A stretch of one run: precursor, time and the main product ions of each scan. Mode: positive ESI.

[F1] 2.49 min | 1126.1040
mz,intensity
86.101,13
188.070,51
189.074,14
189.218,13
205.097,100
206.126,11
326.199,11
461.240,11
547.281,13
604.167,11
610.227,15
786.681,15
922.009,18
927.373,12

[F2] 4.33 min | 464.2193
mz,intensity
136.074,24
229.153,15
235.144,29
266.974,11
296.107,12
300.171,14
337.175,12
358.140,22
359.149,15
399.172,11
407.675,100
408.177,67
414.680,23
464.218,55

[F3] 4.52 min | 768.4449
mz,intensity
116.070,13
175.060,11
213.120,13
359.202,15
360.190,21
361.203,16
444.244,17
473.276,100
474.278,42
475.282,18
572.350,26
583.320,31
698.396,26
699.389,19

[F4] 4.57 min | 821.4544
mz,intensity
65.062,14
102.055,13
229.157,21
325.180,14
348.007,13
360.192,100
361.194,31
380.126,13
459.272,16
485.729,13
523.237,13
544.461,14
576.197,13
707.908,20

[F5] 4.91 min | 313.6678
mz,intensity
150.060,13
162.060,13
166.109,12
178.060,32
179.015,12
180.149,14
203.072,14
205.069,12
206.057,17
210.066,12
218.017,12
243.057,13
273.133,100
274.138,23

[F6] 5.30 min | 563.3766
mz,intensity
102.090,15
137.042,12
187.067,14
205.083,15
248.101,13
336.880,13
361.206,12
388.153,12
421.928,14
425.217,12
451.295,15
468.449,14
496.071,14
563.373,100

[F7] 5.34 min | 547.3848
mz,intensity
96.087,11
153.132,12
166.060,16
178.130,14
182.038,12
197.167,13
223.154,22
251.152,19
319.050,10
386.060,12
399.022,11
406.315,12
407.306,14
547.382,100

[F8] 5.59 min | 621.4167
mz,intensity
131.003,26
136.069,12
202.116,14
215.967,11
238.019,14
267.078,12
295.201,12
305.078,12
346.970,12
528.928,15
533.036,14
585.338,18
587.644,13
621.414,100

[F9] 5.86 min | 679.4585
mz,intensity
131.002,13
150.019,13
181.063,12
228.992,12
284.993,14
345.860,13
381.158,14
421.956,14
451.941,15
455.206,13
462.953,14
497.200,13
504.430,14
679.459,100

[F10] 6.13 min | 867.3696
mz,intensity
133.073,2
305.151,2
418.277,2
437.122,2
437.191,6
438.199,3
453.113,3
453.168,100
453.232,3
454.170,31
455.169,12
456.173,3
456.985,2
807.062,2

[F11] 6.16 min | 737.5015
mz,intensity
151.006,15
156.036,14
219.090,16
238.962,12
314.165,14
376.184,13
378.961,13
437.192,48
438.198,19
478.292,11
511.010,16
565.559,12
627.456,17
737.504,100

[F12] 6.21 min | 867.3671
mz,intensity
73.992,12
86.099,15
131.004,11
271.990,11
374.124,13
437.185,12
438.208,16
451.180,13
453.170,100
454.174,15
454.240,12
455.178,11
660.337,13
679.850,13

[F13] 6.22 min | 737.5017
mz,intensity
86.093,19
175.129,12
187.031,14
257.041,13
262.121,12
296.946,12
321.186,21
437.190,100
438.196,34
439.197,16
542.163,13
593.538,11
647.942,12
737.502,67

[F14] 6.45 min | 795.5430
mz,intensity
117.094,10
164.986,10
234.180,9
242.001,10
284.098,9
341.184,10
493.272,9
521.184,10
547.089,9
591.133,9
594.361,11
628.825,9
687.375,10
795.541,100

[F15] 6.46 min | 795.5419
mz,intensity
117.092,12
151.008,12
175.040,11
176.066,12
215.036,12
234.180,11
471.167,10
505.251,11
521.197,10
534.193,11
692.659,12
697.455,13
792.142,11
795.542,100

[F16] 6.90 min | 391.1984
mz,intensity
98.976,51
111.046,59
127.010,32
129.054,37
185.017,44
185.086,38
203.023,62
227.095,45
245.039,46
245.102,100
263.120,46
305.130,48
317.127,49
331.142,33

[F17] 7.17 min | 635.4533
mz,intensity
185.014,7
197.063,7
260.183,7
319.194,37
320.199,8
335.164,9
337.205,100
338.205,16
339.207,6
355.215,58
356.217,12
373.228,6
394.179,6
503.188,6

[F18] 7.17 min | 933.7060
mz,intensity
319.194,7
337.204,23
338.209,13
343.220,11
355.216,42
356.218,11
373.226,7
599.435,10
617.441,23
618.447,15
619.454,7
635.456,100
636.457,49
637.467,9

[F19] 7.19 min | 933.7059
mz,intensity
319.191,13
337.203,57
343.222,17
355.215,62
356.221,29
600.437,21
617.442,49
618.437,15
633.439,12
635.455,100
635.698,12
636.458,73
637.466,21
637.524,14

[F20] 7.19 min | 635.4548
mz,intensity
86.101,10
140.068,9
151.823,12
176.074,11
276.159,9
319.197,35
320.197,11
337.204,100
337.975,9
338.211,16
355.217,77
356.223,26
366.214,10
451.189,9

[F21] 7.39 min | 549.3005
mz,intensity
104.998,12
133.092,8
148.991,11
175.076,9
199.173,9
233.113,17
250.121,11
251.185,12
255.174,10
296.268,9
320.225,9
379.172,100
380.176,34
381.179,13

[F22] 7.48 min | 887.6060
mz,intensity
222.099,6
303.040,7
341.177,6
341.205,6
341.864,8
371.004,7
420.447,7
444.258,6
455.201,6
455.297,100
456.304,36
457.304,15
593.136,6
605.052,7

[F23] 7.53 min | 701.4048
mz,intensity
123.007,13
136.120,14
184.077,18
211.129,12
227.229,12
298.138,13
299.809,12
315.103,25
409.296,18
503.239,21
555.346,19
563.516,12
618.261,12
701.406,100

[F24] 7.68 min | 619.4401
mz,intensity
96.086,14
160.039,15
172.033,14
243.119,16
270.857,17
289.143,19
361.875,14
393.225,14
409.139,16
540.017,17
554.260,16
556.748,15
598.600,15
619.443,100

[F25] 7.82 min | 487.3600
mz,intensity
103.094,8
156.063,7
210.984,7
222.001,10
227.032,9
245.113,8
278.835,6
299.190,7
361.032,8
369.241,7
381.240,7
386.158,9
441.217,7
487.360,100

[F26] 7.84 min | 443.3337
mz,intensity
125.099,7
144.103,8
169.011,5
174.047,5
218.863,6
236.871,7
253.183,6
283.259,7
373.151,7
398.303,5
407.203,6
440.390,6
440.486,6
443.333,100

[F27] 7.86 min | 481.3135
mz,intensity
84.078,15
88.047,14
120.081,13
123.110,12
127.086,12
133.088,14
178.956,12
211.132,14
264.880,12
268.164,14
280.997,13
294.167,12
372.203,13
481.313,100

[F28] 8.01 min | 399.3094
mz,intensity
119.086,13
164.925,11
179.100,14
251.176,15
268.924,10
289.255,13
296.299,13
323.158,15
327.162,14
329.208,11
343.207,13
355.191,13
361.207,13
399.309,100

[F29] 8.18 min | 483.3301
mz,intensity
129.057,11
164.935,12
195.135,19
223.057,9
227.023,10
227.044,10
267.156,9
276.203,10
288.093,11
295.190,27
295.239,10
296.188,15
300.060,10
483.330,100

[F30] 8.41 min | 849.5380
mz,intensity
191.940,10
195.010,10
353.266,10
373.205,12
378.748,10
405.104,11
418.310,9
427.196,10
475.302,11
477.458,12
518.284,11
519.259,100
520.266,38
846.187,9

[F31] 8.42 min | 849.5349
mz,intensity
147.119,10
175.132,8
240.918,9
353.268,21
379.290,9
473.056,9
482.961,10
497.175,11
518.973,8
519.145,9
519.259,100
520.266,26
521.276,10
575.397,9

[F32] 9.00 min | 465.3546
mz,intensity
109.102,6
177.166,7
198.963,6
204.182,7
230.245,6
248.107,6
249.255,8
268.093,5
279.912,6
285.107,7
353.231,16
367.421,8
408.223,6
465.357,100

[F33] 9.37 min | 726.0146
mz,intensity
133.092,12
175.130,18
186.124,51
210.118,15
233.178,18
244.165,13
273.187,16
313.189,13
398.787,13
551.499,24
589.515,23
685.435,100
686.435,45
687.444,28

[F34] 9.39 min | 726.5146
mz,intensity
87.044,21
95.084,12
117.090,17
174.083,14
175.128,19
186.128,14
215.141,14
232.133,12
244.167,11
551.498,22
552.500,18
685.434,100
686.431,71
723.519,14

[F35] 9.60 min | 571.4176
mz,intensity
95.083,10
97.061,8
107.969,9
113.097,10
118.085,9
165.047,9
285.245,11
311.291,9
401.395,10
405.260,9
522.591,11
569.379,10
569.476,9
571.418,100

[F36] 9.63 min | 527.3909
mz,intensity
88.076,8
110.117,7
139.076,6
155.084,8
167.145,6
176.029,6
191.979,6
351.706,7
376.387,6
381.254,5
485.341,7
507.384,6
525.267,7
527.388,100

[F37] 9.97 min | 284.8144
mz,intensity
54.070,13
95.087,16
130.066,14
146.060,17
146.899,17
147.068,15
175.063,77
186.054,100
188.070,56
189.070,14
200.069,13
201.072,20
215.127,12
215.217,12

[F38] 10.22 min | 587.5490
mz,intensity
84.043,13
135.005,11
136.036,12
162.045,10
176.069,10
185.076,11
268.823,10
304.186,10
457.069,10
464.965,10
517.388,12
565.397,10
571.454,10
587.544,100

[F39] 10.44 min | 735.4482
mz,intensity
115.083,20
117.096,25
176.059,17
184.071,27
260.158,21
314.268,16
325.270,18
480.487,15
591.475,18
591.538,37
592.550,23
597.492,27
622.263,17
735.455,100

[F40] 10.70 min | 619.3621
mz,intensity
90.975,16
128.049,13
176.067,25
270.984,14
298.029,14
358.755,15
389.191,16
559.509,19
572.292,18
573.353,17
597.983,14
617.383,24
617.437,14
619.366,100

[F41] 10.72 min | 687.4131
mz,intensity
108.090,12
176.087,11
230.139,11
307.886,11
389.241,12
451.020,11
454.179,12
476.281,11
550.502,11
672.451,11
680.387,14
685.433,39
685.603,12
687.413,100

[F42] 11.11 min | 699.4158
mz,intensity
117.091,11
197.133,15
215.147,11
226.952,19
238.907,14
249.160,12
287.182,13
371.234,12
380.231,13
427.080,12
602.414,11
645.358,29
645.402,14
699.416,100

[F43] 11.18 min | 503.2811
mz,intensity
107.966,19
129.986,21
162.052,21
176.069,32
184.883,19
204.986,19
302.908,21
399.236,19
457.278,24
458.353,30
459.281,37
501.323,28
501.357,20
503.279,100

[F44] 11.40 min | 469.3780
mz,intensity
89.061,90
90.977,76
172.858,75
175.032,94
249.314,76
261.012,72
287.172,78
299.091,79
329.178,75
331.089,78
403.154,76
409.276,100
467.397,86
467.812,81

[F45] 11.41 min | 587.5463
mz,intensity
135.006,7
162.017,7
184.904,8
190.975,11
216.944,7
216.982,8
226.948,9
265.083,7
289.000,7
317.068,7
438.981,7
519.334,7
585.386,7
587.548,100

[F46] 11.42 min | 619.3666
mz,intensity
163.000,15
361.240,14
390.824,14
420.915,14
437.192,19
476.303,14
513.254,12
551.455,14
573.358,13
581.479,17
616.572,17
617.416,14
617.458,14
619.364,100

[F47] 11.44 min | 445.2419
mz,intensity
90.977,18
137.131,15
175.040,15
184.066,15
231.078,17
251.009,17
257.906,15
285.134,15
299.276,16
342.198,31
384.979,22
399.233,38
400.232,37
445.246,100

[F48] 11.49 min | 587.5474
mz,intensity
148.034,9
165.068,8
184.901,9
198.081,8
218.914,9
221.036,8
243.842,9
259.152,9
278.951,8
363.674,10
450.848,8
508.375,8
584.479,9
587.546,100

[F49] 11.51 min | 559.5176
mz,intensity
90.977,24
137.033,11
158.965,16
184.892,13
226.981,12
255.060,13
302.006,11
495.354,12
515.322,24
516.332,12
536.365,12
556.720,12
557.441,21
559.519,100

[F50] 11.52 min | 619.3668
mz,intensity
131.070,16
158.963,16
177.073,16
226.950,18
357.149,15
369.853,18
518.316,15
552.332,21
573.361,26
607.385,29
611.379,28
615.609,19
616.582,28
619.363,100

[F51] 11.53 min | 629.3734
mz,intensity
90.978,7
107.965,7
158.970,8
174.984,7
175.034,7
184.887,8
200.027,7
200.959,8
226.954,14
359.222,11
391.430,7
497.272,7
623.806,9
629.372,100

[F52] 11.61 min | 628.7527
mz,intensity
101.095,47
117.092,100
158.123,42
200.952,66
207.017,43
216.926,73
226.949,90
232.906,41
291.964,42
298.024,41
560.979,42
625.389,43
625.942,43
628.752,95

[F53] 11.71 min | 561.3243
mz,intensity
135.004,14
143.098,14
217.202,14
252.896,14
330.854,17
336.267,15
351.129,17
515.315,20
517.329,15
530.818,15
559.380,70
559.447,16
559.516,100
561.329,100

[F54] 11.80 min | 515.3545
mz,intensity
165.927,12
176.066,23
178.051,13
184.887,14
256.266,24
257.270,27
281.227,12
283.264,21
286.926,12
312.319,15
399.248,14
512.504,15
513.415,26
515.357,100

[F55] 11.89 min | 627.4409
mz,intensity
157.104,79
158.962,96
186.125,75
226.953,100
233.178,86
261.170,72
270.854,88
362.913,79
371.250,95
383.962,81
429.195,75
586.432,75
618.733,87
624.517,96

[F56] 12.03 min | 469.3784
mz,intensity
106.949,40
126.831,39
135.004,43
168.000,44
176.076,48
182.895,45
184.887,43
192.034,50
222.155,43
252.087,47
287.174,76
305.801,45
346.936,46
469.373,100

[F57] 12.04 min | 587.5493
mz,intensity
101.036,11
121.986,10
158.964,22
216.920,15
218.926,12
222.971,10
226.949,13
252.874,10
283.276,11
337.972,10
457.028,11
547.086,11
585.849,11
587.548,100

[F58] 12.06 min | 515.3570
mz,intensity
175.034,16
179.806,20
184.887,16
249.070,15
254.981,18
256.264,35
283.266,37
284.268,25
285.192,15
363.189,15
374.913,18
378.977,16
474.995,17
515.356,100

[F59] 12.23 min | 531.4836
mz,intensity
90.976,14
129.056,7
135.002,11
158.964,9
158.985,8
159.974,8
161.016,8
185.885,8
197.167,8
226.947,18
327.999,8
399.180,7
529.346,9
531.483,100

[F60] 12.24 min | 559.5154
mz,intensity
107.964,11
149.992,14
162.047,12
198.963,13
216.922,15
218.920,17
226.950,22
292.226,11
292.869,11
378.221,11
399.227,11
420.772,12
479.305,11
559.516,100

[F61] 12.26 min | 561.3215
mz,intensity
126.949,10
158.967,18
176.066,12
190.905,10
206.914,10
295.200,10
457.272,11
467.212,11
515.310,17
516.311,15
559.379,56
559.514,100
559.616,11
561.320,97

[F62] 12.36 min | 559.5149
mz,intensity
125.025,15
135.006,15
162.055,12
176.067,16
205.102,12
218.913,19
226.951,27
307.927,14
326.945,13
354.904,12
515.312,20
528.592,13
557.201,13
559.514,100

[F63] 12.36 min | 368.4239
mz,intensity
91.980,10
97.102,11
163.165,6
176.062,6
180.122,6
183.187,9
291.034,7
292.124,7
324.326,9
324.394,8
325.328,6
328.175,8
347.676,8
368.420,100

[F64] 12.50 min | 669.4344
mz,intensity
90.974,16
115.078,15
158.975,21
176.064,17
185.120,17
226.950,38
226.976,28
230.146,17
230.985,20
263.033,16
388.995,17
614.453,16
667.395,18
669.441,100

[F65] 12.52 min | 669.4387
mz,intensity
87.045,14
90.979,10
158.965,13
175.035,9
185.892,10
226.954,20
285.283,10
312.034,10
329.078,11
354.274,10
357.063,12
372.166,10
618.912,10
669.444,100

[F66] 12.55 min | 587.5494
mz,intensity
135.000,15
158.965,14
176.069,29
216.926,15
226.950,17
256.897,15
311.298,15
312.934,14
337.936,14
404.793,15
527.166,15
585.060,15
585.442,17
587.547,100

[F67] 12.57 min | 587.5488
mz,intensity
90.976,15
158.966,17
170.963,15
175.032,16
176.088,20
215.127,15
216.927,23
310.323,16
352.913,16
436.985,16
459.326,20
543.350,17
585.445,16
587.548,100

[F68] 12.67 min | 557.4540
mz,intensity
117.060,24
120.005,32
132.987,25
162.049,26
204.066,29
216.924,45
226.952,53
288.955,24
301.214,100
302.215,38
304.975,25
373.264,24
554.365,31
555.508,27

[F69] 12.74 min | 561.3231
mz,intensity
199.142,14
219.057,12
232.894,11
256.267,12
281.291,13
397.453,12
419.069,12
457.281,15
507.330,15
515.308,29
538.857,13
559.380,100
559.514,64
561.325,45

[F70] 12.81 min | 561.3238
mz,intensity
193.088,11
226.104,11
268.128,11
282.270,12
319.032,10
359.251,11
457.274,10
470.348,11
515.324,10
515.364,9
559.377,65
559.511,18
559.593,10
561.324,100

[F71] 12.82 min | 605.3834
mz,intensity
101.096,14
203.126,13
213.012,12
244.936,10
333.204,10
347.003,11
416.875,11
440.127,13
537.393,100
537.961,12
538.394,54
539.395,11
601.473,10
603.397,22

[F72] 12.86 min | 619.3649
mz,intensity
145.083,14
176.068,18
198.952,13
241.106,12
277.072,15
573.374,15
579.031,12
588.387,14
594.934,11
615.583,12
616.592,24
617.410,15
617.582,21
619.363,100

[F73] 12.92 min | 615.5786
mz,intensity
90.977,14
140.983,13
148.933,12
150.975,12
159.964,12
200.957,15
206.902,13
227.959,13
277.308,13
330.107,12
382.931,13
448.972,13
519.091,12
615.583,100

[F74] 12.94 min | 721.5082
mz,intensity
177.074,9
244.172,8
247.119,8
265.256,10
356.211,9
537.382,9
577.523,15
578.520,20
579.520,11
606.174,9
607.393,14
665.462,11
685.438,100
719.575,8

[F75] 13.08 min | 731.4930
mz,intensity
117.090,3
134.029,3
203.127,3
468.178,3
552.596,3
584.258,3
607.393,5
663.448,4
685.439,9
686.440,100
686.526,7
687.441,89
688.441,22
728.002,4

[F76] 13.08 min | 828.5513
mz,intensity
115.085,13
149.086,13
163.120,14
165.116,32
166.096,100
170.143,12
197.082,14
200.956,15
207.147,14
226.953,26
243.070,15
270.981,14
608.417,13
699.459,13

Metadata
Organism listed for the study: Homo sapiens
Acquired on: maXis
Preparation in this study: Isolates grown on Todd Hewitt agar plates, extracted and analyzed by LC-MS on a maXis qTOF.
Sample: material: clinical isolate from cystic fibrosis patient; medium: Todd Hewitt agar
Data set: CF Strains Todd Hewitt Agar
Keywords: Cystic fibrosis, bacterial isolates
